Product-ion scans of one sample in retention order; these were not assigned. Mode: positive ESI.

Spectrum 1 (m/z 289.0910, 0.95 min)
289.0901:100 232.0848:6 231.0858:27 208.0299:3 197.0175:3 188.0729:12 160.9893:3 146.0582:6 121.0289:6 109.0753:4 85.0290:8 84.0445:2

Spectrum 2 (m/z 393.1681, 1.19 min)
211.0590:4 205.0993:16 189.0748:13 188.0718:100 170.0620:4 159.0925:4 147.0645:4 146.0613:31 144.0824:6 132.0814:4 118.0673:2

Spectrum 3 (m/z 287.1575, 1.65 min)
254.0308:3 228.0503:3 224.1208:2 218.0137:4 210.0408:14 192.0320:19 184.0044:2 181.0173:7 178.0144:3 175.0240:2 174.0214:20 163.0056:9 160.0054:2 158.1156:2 155.0440:3 148.0777:3 147.0751:11 141.0880:3 140.1064:6 130.0486:100 129.0642:8 127.0489:5 123.0810:7 107.0442:3 106.0406:3 105.0328:26 102.0518:3 101.0698:8 99.0792:28 99.0538:4 95.0851:24 85.0619:3 85.0270:3 84.0433:29 83.0589:5 81.0685:7

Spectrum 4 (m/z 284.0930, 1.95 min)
278.0867:6 277.0876:50 270.0735:23 260.0632:16 259.0767:79 242.0816:7 242.0504:5 236.0668:6 230.0525:6 224.0590:6 221.0477:9 218.0477:16 206.0500:18 203.0346:19 200.0401:14 192.0339:9 191.0434:6 188.0377:21 185.0239:40 169.0592:21 160.0294:19 159.0405:8 152.0333:18 151.0481:40 151.0079:6 147.0804:8 143.0213:7 142.0181:32 134.0133:6 130.0507:23 124.0080:42 123.0532:19 116.0028:10 97.9916:43 91.0544:100 84.0443:9

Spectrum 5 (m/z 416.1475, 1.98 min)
405.1474:3 344.1253:4 331.0938:3 314.0645:2 278.0897:13 277.0868:52 265.1205:4 261.0796:3 260.0785:12 259.0761:100 248.0912:2 247.1108:2 242.0518:6 236.0605:4 221.0438:3 218.0502:4 206.0502:6 203.0344:6 200.0387:3 192.0348:12 188.0387:8 185.0234:5 174.0228:6 166.0511:4 160.0306:3 147.0771:13 142.0181:11 137.0810:3 136.0753:13 131.0529:4 130.0504:89 129.0661:9 124.0074:10 97.9920:6 91.0546:24 84.0444:14

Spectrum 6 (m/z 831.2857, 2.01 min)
569.1830:6 568.1778:31 567.1752:100 550.1488:2 524.1861:5 523.1851:17 480.2005:7 479.1966:22 462.1672:5 461.1823:3 435.1215:3 395.1304:5 377.1157:3 345.1264:6 344.1288:28 321.0791:2 309.0840:7 278.0903:4 277.0874:33 260.0786:4 259.0763:40

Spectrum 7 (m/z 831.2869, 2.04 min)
569.1794:8 568.1791:30 567.1753:100 524.1959:5 523.1860:17 480.2007:6 479.1975:21 462.1683:6 461.1844:3 431.1248:2 395.1295:4 377.1191:3 345.1310:5 344.1289:28 309.0851:7 303.0675:2 278.0905:5 277.0877:29 260.0787:6 259.0771:39

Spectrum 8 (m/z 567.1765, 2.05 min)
567.1713:6 523.1907:7 480.1932:4 479.1902:7 395.1306:4 377.1168:6 345.1082:4 344.1259:16 303.0737:35 302.1961:5 295.0998:3 287.0993:4 278.0897:9 277.0870:64 260.0783:18 259.0768:100 218.0508:5 209.0620:4 206.0445:4 192.0334:3 181.0878:5 142.0210:3 130.0511:11 97.9940:5

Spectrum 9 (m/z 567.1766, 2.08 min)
567.1713:9 523.1877:7 480.1924:3 479.1972:7 462.1640:4 395.1308:3 377.1178:3 345.1332:3 345.0994:3 344.1284:13 339.0807:3 307.0374:3 306.0956:3 304.0788:4 303.0744:48 295.0961:3 281.0816:4 279.0909:4 278.0926:7 277.0869:63 265.1182:4 261.0736:4 260.0781:17 259.0759:100 242.0517:4 218.0497:3 215.0168:3 192.0357:4 188.0397:9 177.0540:3 147.1161:3 142.0194:5 130.0508:6 129.0663:3 124.0052:3

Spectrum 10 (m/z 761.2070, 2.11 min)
553.1830:2 310.0866:3 309.0834:17 288.1053:19 287.1017:100 270.0757:2 232.9873:6

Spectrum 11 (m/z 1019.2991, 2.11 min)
756.1898:7 755.1896:15 569.1821:6 568.1794:32 567.1765:100 524.1897:2 523.1867:9 510.0932:2 509.0901:9 497.0941:3 492.0864:5 491.0796:16 480.2006:3 479.1972:9 462.1683:3 344.1291:9 339.0879:3 321.0784:6 309.0838:4 303.0677:4 288.1070:2 287.1012:31 277.0868:8 259.0766:10

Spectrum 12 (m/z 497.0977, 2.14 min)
310.0857:5 309.0825:33 288.1056:20 287.1021:100 271.0878:3 270.0759:10 265.1190:20 259.0822:3 244.9807:3 233.9902:4 232.9865:13 232.1193:3 231.1143:40 226.9702:3 219.1149:4 217.0429:3 215.0910:3 214.0876:27 209.0132:3 189.0736:3 188.0708:17 169.0582:3 168.0812:5 163.0093:4 159.1006:4 158.0980:40 153.0282:3 151.0485:4 147.0779:5 136.0772:6 131.0688:3 131.0517:3 130.0514:29 129.0656:8 123.0554:5 91.0546:5

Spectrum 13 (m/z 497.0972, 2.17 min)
319.1380:5 310.0872:11 309.0803:10 289.1073:7 288.1035:13 287.1005:100 281.0068:7 270.0761:12 265.1167:8 263.0002:6 244.9823:9 232.9861:17 231.1155:18 226.9707:7 214.0894:7 181.0246:5 158.0993:25 153.0303:8 130.0510:15

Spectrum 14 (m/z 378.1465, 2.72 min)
378.1460:27 331.1364:2 321.1430:3 320.1409:16 319.1377:100 261.1327:12

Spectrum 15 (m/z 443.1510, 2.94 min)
443.1515:100 387.1578:4 386.1487:18 385.1453:79 367.1334:2 345.1546:2 283.1165:2 281.1128:2 269.1359:4 269.1075:2 267.1616:2 267.1216:9 265.1422:3 265.1078:3 249.1213:2 245.0798:5 243.0608:2 241.1056:6 239.0885:2 238.0812:2 237.0773:3 235.1089:2 233.0817:3 228.1060:2 225.1095:6 223.0965:7 215.0575:2 213.1504:2 213.0463:2 209.1163:2 179.0684:2 165.0579:3 136.0775:2 133.0979:2 120.0825:10 72.0805:2

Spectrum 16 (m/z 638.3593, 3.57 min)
613.3679:3 543.3190:4 370.1575:8 369.1536:41 351.1449:3 331.1647:6 328.2142:3 313.1536:5 311.1488:4 303.1693:4 295.1526:5 294.1528:12 293.1490:100 285.1574:5 276.1237:3 271.1558:5 265.1058:3 259.1445:3 253.1427:3 244.0936:3 232.0962:12 221.1168:3 220.1384:4 217.0333:4 214.0844:10 211.1361:13 203.1112:12 193.1221:10 187.1104:3 175.1227:4 169.0611:5 159.1128:5 153.1300:5 145.0608:6 135.1185:4 133.0667:4

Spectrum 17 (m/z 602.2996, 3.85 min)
350.2414:2 349.2379:9 332.2320:11 331.2282:51 314.2222:4 313.2177:14 295.2060:5 284.2495:4 283.2433:20 283.2105:3 272.2118:3 271.2073:10 253.1962:3 205.0903:7 204.0880:70 187.0805:4 186.0771:47 173.1339:3 169.0695:4 168.0667:50 165.0915:6 159.1177:5 149.1331:3 147.1174:3 145.1028:4 145.0679:2 144.0667:29 139.0587:7 138.0559:100 133.1020:12 127.0599:2 127.0394:2 126.0558:35 98.0595:2 96.0446:3 84.0447:2

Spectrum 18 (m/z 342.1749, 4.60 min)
342.1726:7 287.1585:3 285.1065:2 284.1030:4 283.1008:24 245.1575:2 231.1354:3 201.0746:6 200.0847:7 199.0790:100 183.0647:7 182.0733:8 181.0692:100 161.1355:3 155.0882:9 148.0731:2 147.1174:2 147.0795:3 144.1007:9 131.0882:2 130.0046:3 129.0671:2 129.0038:10 121.1023:5 95.0484:2 86.0301:2 85.0286:98 84.0817:2

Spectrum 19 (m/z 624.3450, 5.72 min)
622.0278:100 558.0166:5 540.0055:11 477.9867:3 475.9911:2 450.2542:5 449.2530:19 429.3006:4 411.2894:4 393.9726:2 274.2251:5 273.2230:23 256.2155:22 255.2120:92 173.1344:2 161.1354:3 159.1178:3 147.1173:8 145.1030:3

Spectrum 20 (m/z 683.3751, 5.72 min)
624.3471:23 623.3434:38 451.2611:7 450.2573:27 449.2554:71 448.3079:5 447.3084:11 431.2426:6 430.3073:12 429.2981:12 412.2957:8 411.2903:18 274.2262:14 273.2245:54 260.9940:4 256.2162:38 255.2126:100

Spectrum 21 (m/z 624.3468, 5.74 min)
622.0287:100 558.0174:5 540.0062:14 477.9937:4 475.9956:3 455.9876:3 449.2595:3 415.9759:2 413.9835:2 411.2925:2 393.9703:3 273.2235:6 256.2147:5 255.2121:26

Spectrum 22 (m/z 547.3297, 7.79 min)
510.2765:5 509.2783:20 488.3028:4 487.2932:12 432.2400:8 431.2344:32 376.1774:22 375.1738:100 320.1140:7 319.1107:27 263.0503:8

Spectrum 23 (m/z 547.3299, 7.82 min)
510.2854:5 509.2818:18 488.3032:6 487.2944:13 480.9505:3 433.2378:3 432.2452:7 431.2339:25 377.1783:3 376.1755:31 375.1734:100 320.1131:6 319.1111:32 263.0456:12

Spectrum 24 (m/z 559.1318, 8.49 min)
559.1302:100

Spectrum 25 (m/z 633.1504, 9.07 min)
633.1504:100 358.0756:1 357.0696:2 356.0721:1 355.0730:2 343.0187:1 285.0080:1 281.0525:1 225.0450:1 223.0654:1 184.8897:1

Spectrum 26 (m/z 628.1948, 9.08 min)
371.1027:19 359.0299:20 357.0735:16 356.0709:31 355.0716:100 341.0175:17 300.0611:9 299.0622:32 287.0143:9 285.0113:13 281.0517:16 267.0006:12 226.0397:9 225.0477:10 223.0650:40

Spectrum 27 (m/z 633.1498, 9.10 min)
633.1503:100 356.0659:2 224.0656:2 184.8924:2 80.9460:2

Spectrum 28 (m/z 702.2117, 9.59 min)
431.0891:16 429.0871:19 373.0933:9 372.0997:12 371.1039:38 360.0322:20 359.0314:50 357.0684:34 356.0710:65 355.0708:100 342.0218:10 341.0247:21 301.0631:15 300.0662:24 299.0659:37 285.0140:28 282.0579:13 281.0519:43 267.9906:9 267.0001:26 225.0507:18 224.0647:12 223.0641:67 207.0314:16 149.0479:18

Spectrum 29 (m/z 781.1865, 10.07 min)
781.1858:100 431.0811:2 430.0876:2 429.0901:1 373.1077:2 361.0230:2 360.0365:1 359.0258:2 358.0757:2 357.0764:4 356.0711:5 355.0713:5 343.0158:2 342.0156:2 341.0208:1 301.0627:2 299.0595:1 298.0867:1 286.0121:1 285.0097:3 281.0508:1 268.0013:1 266.9990:1 225.0583:1 223.0640:3 190.9032:1 151.0429:1 149.0652:1 149.0454:1

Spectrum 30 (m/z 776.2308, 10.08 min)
503.1204:6 431.0874:11 430.0885:13 429.0907:17 415.0346:6 372.1020:14 371.1007:41 359.0290:30 358.0682:5 357.0692:14 356.0752:22 355.0715:100 344.9714:5 342.0236:9 341.0191:22 301.0580:13 300.0643:8 299.0627:47 297.0818:20 285.0040:20 282.0533:7 281.0524:30 266.9999:12 225.0436:9 223.0634:33 149.0479:8 147.0622:6 73.0466:8

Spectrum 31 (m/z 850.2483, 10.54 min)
503.1077:3 446.1207:5 445.1183:11 431.0868:4 430.0912:7 429.0882:24 415.0385:3 373.0907:5 372.1007:12 371.1013:39 361.0276:5 360.0319:8 359.0296:24 358.0678:6 357.0678:19 356.0704:34 355.0710:100 343.0161:3 342.0208:6 341.0194:12 301.0623:5 300.0656:9 299.0629:19 298.0823:4 297.0829:8 286.0083:4 285.0122:14 281.0527:18 267.0008:6 225.0441:5 224.0623:3 223.0649:19 207.0322:3 149.0473:8 147.0657:4 73.0441:3

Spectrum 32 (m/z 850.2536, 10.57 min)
445.1212:12 431.0871:8 430.0867:10 429.0868:29 416.0345:7 373.0950:9 372.0994:7 371.1027:59 361.0284:11 360.0331:12 359.0300:39 358.0672:9 357.0669:27 356.0708:47 355.0699:100 342.0168:7 341.0190:18 303.0193:7 301.0586:7 300.0684:7 299.0627:49 297.0882:8 286.0094:7 285.0103:16 282.0526:10 281.0514:21 266.9986:8 239.0997:7 225.0435:8 224.0634:6 223.0638:25 167.0557:5 149.0461:16 148.0686:5 147.0667:10 73.0469:12

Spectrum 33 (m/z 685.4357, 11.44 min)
685.4352:100 184.8898:1

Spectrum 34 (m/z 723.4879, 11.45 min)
687.4438:4 686.4376:33 685.4347:100 664.4536:5 663.4514:10 608.3998:6 607.3886:12 552.3301:3 551.3301:13 496.2672:3 495.2676:13 439.2046:3

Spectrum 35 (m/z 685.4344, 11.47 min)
685.4345:100

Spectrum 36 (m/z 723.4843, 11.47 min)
687.4373:4 686.4379:25 685.4344:100 664.4596:3 663.4528:7 608.3914:3 607.3921:9 552.3301:4 551.3291:13 496.2722:3 495.2667:9 439.2069:3

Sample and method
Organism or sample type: Homo sapiens
Acquired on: maXis
Material: urine
Treatment: before probiotic supplement
Method: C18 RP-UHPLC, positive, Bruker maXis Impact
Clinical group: pregnant
Data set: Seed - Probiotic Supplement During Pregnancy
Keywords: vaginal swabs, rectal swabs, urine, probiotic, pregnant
